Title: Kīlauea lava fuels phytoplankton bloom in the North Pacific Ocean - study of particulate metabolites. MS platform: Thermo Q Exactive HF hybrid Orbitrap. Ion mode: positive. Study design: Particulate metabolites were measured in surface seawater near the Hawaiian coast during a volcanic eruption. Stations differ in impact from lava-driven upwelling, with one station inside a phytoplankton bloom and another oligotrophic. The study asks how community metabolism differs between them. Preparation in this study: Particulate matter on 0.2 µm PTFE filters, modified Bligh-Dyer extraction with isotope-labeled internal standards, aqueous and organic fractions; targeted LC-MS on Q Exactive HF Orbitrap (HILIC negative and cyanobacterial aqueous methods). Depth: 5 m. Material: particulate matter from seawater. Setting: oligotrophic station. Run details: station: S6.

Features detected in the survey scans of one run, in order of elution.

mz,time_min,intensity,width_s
183.9883,8.50,4.0e4,9
180.5743,8.50,3.5e4,6
156.9906,8.51,1.8e5,4
167.1066,8.51,3.3e4,32
124.0413,8.52,1.9e5,8
197.0200,8.52,4.8e4,2
249.1848,8.52,3.3e4,13
214.1150,8.52,3.2e4,7
316.2482,8.53,1.3e5,3
276.0146,8.53,9.6e4,6
172.1695,8.54,5.9e4,4
251.2004,8.54,4.7e4,8
200.9911,8.55,4.8e4,13
111.0236,8.55,3.5e4,5
270.2143,8.55,3.3e4,7
141.9834,8.55,5.8e4,9
111.5219,8.56,4.4e4,8
102.0916,8.56,7.1e4,2
235.1328,8.56,3.3e4,8
102.0426,8.57,5.1e4,19
269.2110,8.57,1.7e5,7
240.1956,8.57,5.4e4,3
209.0364,8.57,4.6e4,10
284.0408,8.58,4.5e4,11
156.9905,8.58,1.8e5,3
258.2063,8.58,5.5e4,2
180.5744,8.58,3.5e4,3
271.0026,8.59,5.8e4,8
328.1641,8.59,5.7e4,3
110.5220,8.60,6.5e5,526
111.0205,8.60,4.7e5,5
276.9888,8.60,5.2e4,36
274.9930,8.61,8.6e4,288
372.1902,8.61,3.7e4,2
102.0916,8.61,7.7e4,4
333.1670,8.61,3.4e4,4
156.9905,8.62,1.8e5,2
102.3006,8.62,3.4e4,16
311.1851,8.62,3.4e5,6
222.6365,8.62,6.5e4,13
317.1958,8.62,6.0e4,2
181.1586,8.62,3.4e4,2
245.1747,8.63,1.3e5,3
365.1746,8.63,8.0e4,3
183.9881,8.63,3.8e4,3
203.6042,8.63,6.3e4,3
183.0909,8.64,4.5e4,2
156.9906,8.65,1.9e5,3
103.9558,8.65,1.9e5,6
113.5176,8.65,3.7e4,14
188.5633,8.66,2.5e5,6
131.0350,8.67,3.6e4,5
102.0916,8.67,7.8e4,2
357.1684,8.68,4.2e4,2
97.5148,8.68,4.0e4,3
156.9905,8.69,1.8e5,3
102.0916,8.69,8.4e4,3
257.1746,8.69,6.0e4,3
167.0701,8.70,5.2e4,3
343.2954,8.70,1.8e5,4
111.5221,8.70,4.0e4,7
183.9881,8.70,3.8e4,4
111.0205,8.71,4.5e5,11
277.1798,8.73,6.5e4,4
200.9910,8.73,5.2e4,9
124.0413,8.74,1.8e5,8
183.9882,8.74,3.8e4,5
122.5573,8.74,3.2e4,2
124.0427,8.75,1.7e5,1
166.1589,8.75,4.0e4,2
387.1800,8.76,2.2e5,3
99.0141,8.76,3.4e4,16
114.0174,8.76,3.4e4,28
404.2067,8.76,1.8e5,2
432.2381,8.76,9.6e4,3
197.0201,8.76,5.3e4,17
267.1953,8.76,4.7e4,3
140.0212,8.77,5.0e5,420
156.9906,8.77,1.9e5,7
167.0702,8.77,5.9e4,7
111.5221,8.77,4.4e4,6
304.6901,8.77,4.2e4,25
169.0087,8.78,6.4e4,42
229.1797,8.78,5.6e4,3
102.0257,8.79,4.8e4,29
102.0916,8.80,7.0e4,3
269.2111,8.80,6.6e4,3
200.9910,8.80,4.1e4,4
183.9880,8.80,4.0e4,2
213.1848,8.82,6.2e4,3
195.1743,8.82,3.7e4,3
180.5743,8.82,3.3e4,16
103.0322,8.83,2.0e5,58
197.0201,8.83,4.8e4,12
183.9882,8.83,4.1e4,2
195.1016,8.83,1.5e5,18
102.0915,8.84,6.7e4,1
140.0149,8.85,9.1e4,238
181.0477,8.86,1.6e5,26
111.5220,8.87,4.4e4,8
188.5633,8.88,2.1e5,5
111.0205,8.88,4.9e5,7
156.9906,8.88,1.6e5,2
209.0766,8.90,1.0e5,7
102.0916,8.90,7.6e4,3
295.1903,8.90,1.8e5,3
277.1798,8.90,1.7e5,2
230.2478,8.90,8.2e4,4
222.6357,8.90,6.6e4,5
95.0496,8.91,2.2e5,18
358.2587,8.91,3.6e4,2
183.9882,8.91,3.3e4,1
209.0766,8.92,9.3e4,2
102.0916,8.92,7.3e4,2
167.0700,8.92,3.8e4,3
208.1331,8.92,5.1e4,54
200.9911,8.92,4.2e4,7
180.5745,8.93,3.6e4,8
98.5124,8.93,4.0e5,31
188.5633,8.93,2.4e5,14
101.9799,8.93,3.5e4,200
156.9906,8.94,1.8e5,4
174.0334,8.94,8.1e4,364
113.5176,8.94,3.8e4,39
307.2266,8.94,5.2e4,2
141.9834,8.94,4.7e4,27
183.9883,8.94,4.4e4,3
122.5577,8.94,3.3e4,13
198.0171,8.95,3.8e4,7
244.2271,8.96,6.6e4,4
167.5484,8.96,9.6e4,18
102.0917,8.96,7.9e4,4
132.0352,8.96,4.8e4,4
111.0205,8.97,4.6e5,1
355.1750,8.97,4.2e4,5
193.1020,8.97,2.5e5,3
209.0766,8.97,1.1e5,7
231.1379,8.97,4.9e4,3
191.0894,8.97,4.0e4,2
135.0965,8.98,7.9e5,3
192.0957,8.98,7.3e5,3
359.2427,8.98,1.8e5,3
134.0903,8.98,1.3e5,3
136.0999,8.98,7.3e4,3
222.6372,8.98,6.2e4,5
164.1008,8.98,5.1e4,3
268.1794,8.98,3.3e4,2
315.1883,8.98,1.4e5,4
249.1484,8.98,4.7e4,4
313.1786,8.99,2.0e5,3
307.0964,8.99,1.1e5,3
242.2841,8.99,3.9e4,4
167.0701,8.99,3.4e4,3
111.5221,9.00,5.4e4,3
209.5729,9.00,3.3e4,15
102.0916,9.01,7.5e4,1
215.9799,9.02,2.5e5,65
95.0496,9.02,2.0e5,2
269.2111,9.02,3.4e4,3
181.0477,9.02,1.5e5,3
151.0051,9.02,4.6e4,2
111.0205,9.03,4.7e5,4
221.0766,9.03,1.0e5,10
267.1954,9.03,9.5e4,10
249.1849,9.03,9.2e4,6
292.9591,9.03,5.5e4,61
115.0591,9.03,3.7e4,23
200.9909,9.04,3.9e4,6
222.6366,9.04,8.6e4,6
291.1226,9.04,3.9e4,2
157.0284,9.05,3.1e5,284
286.9417,9.05,1.5e5,490
275.4487,9.05,5.1e4,3
200.0327,9.05,3.8e4,11
318.2809,9.05,3.3e4,2
156.9906,9.05,1.9e5,6
209.0765,9.05,9.0e4,2
212.0322,9.05,7.9e4,381
256.2632,9.05,7.4e4,4
194.0214,9.05,6.4e4,252
274.0347,9.05,4.7e4,3
277.2821,9.05,4.2e4,4
169.0457,9.05,3.7e4,9
224.0116,9.06,1.3e5,365
179.0140,9.06,5.2e4,13
131.0350,9.06,4.1e4,30
92.5228,9.06,4.1e4,22
111.5411,9.06,4.8e5,25
158.9810,9.06,2.0e5,639
222.6377,9.06,8.9e4,3
111.5380,9.06,8.8e4,6
296.2559,9.06,5.3e4,4
197.0200,9.06,5.2e4,6
118.0471,9.06,4.4e4,4
273.9384,9.06,3.3e4,3
95.0496,9.07,2.0e5,3
181.0477,9.07,1.7e5,9
165.9828,9.07,8.1e4,486
102.0257,9.07,5.2e4,18
113.0358,9.07,1.5e5,17
